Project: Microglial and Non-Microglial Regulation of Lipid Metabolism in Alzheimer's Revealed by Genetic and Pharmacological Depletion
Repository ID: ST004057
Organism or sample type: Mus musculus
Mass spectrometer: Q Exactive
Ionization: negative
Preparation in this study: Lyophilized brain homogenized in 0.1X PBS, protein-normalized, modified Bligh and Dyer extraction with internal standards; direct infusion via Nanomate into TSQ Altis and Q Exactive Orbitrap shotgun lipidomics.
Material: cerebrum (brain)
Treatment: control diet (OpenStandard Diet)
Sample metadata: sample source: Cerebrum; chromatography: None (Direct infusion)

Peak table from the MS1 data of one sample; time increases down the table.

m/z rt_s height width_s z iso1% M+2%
679.405 66 1.6e4 7 - - -
745.556 66 1.3e4 8 - - -
779.575 66 1.3e4 5 - - -
902.600 66 1.2e4 4 - - -
717.524 66 9.8e3 5 - - -
584.415 66 9.5e3 3 - - -
711.978 67 2.5e4 3 - - -
852.573 67 2.1e4 6 - - -
860.523 67 1.8e4 9 - - -
841.566 67 1.5e4 8 - - -
553.278 67 1.4e4 6 - - -
870.619 67 1.2e4 8 - - -
799.536 67 1.2e4 6 - - -
617.369 67 1.2e4 5 - - -
783.499 67 1.2e4 5 - - -
866.589 67 9.3e3 6 - - -
993.926 67 9.2e3 3 - - -
843.592 67 2.0e4 8 - - -
644.957 67 1.8e4 7 - - -
600.510 67 1.3e4 6 - - -
634.324 67 1.2e4 9 - - -
721.478 69 9.8e3 4 - - -
727.525 69 6.1e3 4 - - -
785.991 70 1.2e4 4 - - -
645.387 70 7.8e3 2 - - -
680.954 70 1.4e4 14 - - -
819.534 70 1.3e4 4 - - -
790.479 70 1.2e4 5 - - -
643.289 70 1.1e4 5 - - -
974.551 70 1.1e4 3 - - -
827.941 70 1.1e4 4 - - -
756.934 71 1.2e4 13 - - -
977.785 71 9.1e3 5 - - -
875.926 71 8.5e3 6 - - -
720.397 72 1.3e4 13 - - -
954.839 72 1.0e4 6 - - -
700.482 72 9.7e3 8 - - -
742.938 73 2.4e4 7 - - -
675.940 73 1.5e4 6 - - -
586.322 73 1.2e4 4 - - -
966.849 73 1.1e4 5 - - -
750.480 73 1.1e4 3 - - -
802.956 73 1.0e4 4 - - -
618.329 74 1.1e4 7 - - -
679.466 74 1.0e4 5 - - -
573.328 74 1.0e4 3 - - -
565.517 74 6.6e3 4 - - -
569.308 74 1.3e4 7 - - -
774.999 75 1.4e4 7 - - -
606.377 75 1.1e4 4 - - -
876.584 75 2.8e4 7 - - -
739.169 76 2.4e4 6 - - -
850.568 76 2.4e4 3 - - -
845.607 76 2.3e4 5 - - -
834.560 76 2.3e4 4 - - -
826.549 76 2.0e4 15 - - -
902.636 76 1.9e4 11 - - -
666.343 76 1.9e4 8 - - -
666.441 76 1.9e4 11 - - -
678.472 76 1.7e4 7 - - -
551.209 76 1.6e4 7 - - -
834.473 76 1.5e4 4 - - -
717.524 76 1.5e4 4 - - -
696.466 76 1.5e4 17 - - -
721.479 76 1.4e4 6 - - -
893.534 76 1.4e4 7 - - -
782.532 76 1.4e4 14 - - -
647.236 76 1.4e4 7 - - -
604.253 76 1.3e4 6 - - -
660.551 76 1.2e4 14 - - -
875.609 76 1.1e4 7 - - -
678.394 76 1.1e4 6 - - -
866.589 76 1.1e4 6 - - -
665.349 77 2.2e4 12 - - -
683.499 77 2.0e4 25 - - -
711.978 77 1.7e4 8 - - -
776.552 77 1.6e4 8 - - -
877.588 77 1.4e4 5 - - -
827.941 77 1.3e4 5 - - -
782.495 77 2.7e4 8 - - -
868.948 77 2.1e4 12 - - -
877.624 77 2.1e4 4 - - -
812.578 77 2.0e4 16 - - -
682.443 77 1.8e4 4 - - -
904.946 77 1.8e4 14 - - -
880.608 77 1.7e4 11 - - -
817.501 77 1.5e4 5 - - -
793.499 77 1.5e4 10 - - -
727.526 77 1.4e4 10 - - -
937.938 77 1.4e4 3 - - -
617.330 77 1.1e4 5 - - -
913.578 78 2.8e4 11 - - -
796.510 78 2.8e4 4 - - -
604.324 78 1.5e4 13 - - -
725.936 78 1.3e4 8 - - -
580.065 78 1.3e4 5 - - -
711.530 78 1.2e4 5 - - -
690.386 80 2.8e4 10 - - -
841.498 80 2.7e4 13 - - -
729.455 80 2.5e4 8 - - -
796.444 80 2.0e4 12 - - -
758.468 80 2.0e4 18 2 145 -
859.472 80 1.8e4 6 - - -
784.511 80 1.8e4 15 - - -
571.163 80 1.5e4 6 - - -
783.498 80 1.4e4 9 - - -
598.335 80 1.4e4 5 - - -
986.932 80 1.3e4 7 - - -
721.963 80 1.3e4 7 - - -
681.355 80 1.3e4 5 - - -
699.477 80 1.3e4 3 - - -
756.935 80 1.2e4 7 - - -
659.945 80 2.0e4 5 - - -
605.317 80 1.6e4 6 - - -
840.529 80 1.0e4 5 - - -
901.543 81 1.6e4 6 - - -
775.933 81 1.2e4 13 - - -
774.998 81 1.0e4 5 - - -
796.483 82 2.2e4 9 - - -
819.515 82 1.8e4 5 - - -
845.607 82 1.7e4 3 - - -
870.619 82 1.4e4 6 - - -
984.820 82 1.3e4 7 - - -
908.638 82 1.3e4 3 - - -
860.523 82 1.2e4 20 - - -
584.354 82 1.1e4 4 - - -
889.559 82 1.3e4 13 - - -
693.243 82 1.1e4 5 - - -
796.541 83 1.2e4 6 - - -
966.849 83 1.2e4 9 - - -
835.487 85 2.0e4 4 - - -
634.324 85 1.7e4 5 - - -
775.530 85 1.3e4 5 - - -
808.568 85 1.3e4 9 - - -
571.289 85 1.3e4 7 - - -
877.587 85 1.2e4 4 - - -
695.462 86 2.8e4 4 - - -
711.436 86 2.8e4 6 - - -
583.229 86 2.5e4 5 - - -
711.978 86 2.4e4 6 - - -
818.531 86 2.3e4 5 - - -
917.486 86 2.1e4 6 - - -
860.542 86 1.9e4 4 - - -
831.536 86 1.8e4 5 - - -
942.805 86 1.7e4 4 - - -
599.319 86 1.5e4 8 - - -
569.308 86 1.5e4 10 - - -
657.484 86 1.4e4 5 - - -
586.322 86 1.4e4 2 - - -
845.607 86 1.4e4 5 - - -
997.825 86 1.3e4 9 - - -
724.430 86 1.2e4 3 - - -
958.790 86 1.2e4 7 - - -
644.385 86 2.6e4 4 - - -
704.405 86 2.3e4 6 - - -
806.527 86 1.8e4 4 - - -
774.999 86 1.6e4 2 - - -
993.925 86 1.5e4 13 - - -
721.479 86 1.5e4 8 - - -
779.576 86 1.1e4 5 - - -
655.549 87 1.8e4 5 - - -
680.361 87 1.6e4 7 - - -
681.355 87 1.3e4 8 - - -
593.285 87 2.3e4 4 - - -
796.483 87 1.9e4 6 - - -
759.535 87 1.9e4 43 - - -
846.525 87 1.9e4 29 - - -
937.805 87 1.7e4 46 - - -
880.507 87 1.7e4 7 - - -
551.209 87 1.6e4 7 - - -
750.480 87 1.6e4 10 - - -
576.070 87 1.6e4 6 - - -
961.936 87 1.6e4 7 - - -
954.839 87 1.5e4 7 - - -
875.610 87 1.4e4 4 - - -
645.448 87 1.4e4 4 - - -
724.946 87 1.2e4 8 - - -
820.947 87 1.2e4 13 - - -
843.592 88 2.5e4 4 - - -
675.940 88 1.7e4 3 - - -
598.335 88 1.4e4 4 - - -
789.475 90 2.4e4 7 - - -
796.541 90 1.7e4 7 - - -
801.545 90 1.6e4 6 - - -
775.530 90 1.5e4 4 - - -
760.467 90 1.5e4 6 - - -
604.253 90 1.5e4 17 - - -
682.444 90 1.4e4 4 - - -
822.524 90 1.4e4 7 - - -
649.406 90 1.3e4 5 - - -
917.852 90 1.2e4 2 - - -
722.338 91 2.2e4 2 - - -
580.961 91 2.1e4 7 - - -
725.936 91 1.9e4 8 - - -
908.638 91 1.5e4 12 - - -
680.954 91 1.3e4 4 - - -
819.534 91 1.3e4 6 - - -
700.483 91 1.2e4 7 - - -
902.636 91 1.1e4 3 - - -
769.532 92 6.1e3 4 - - -
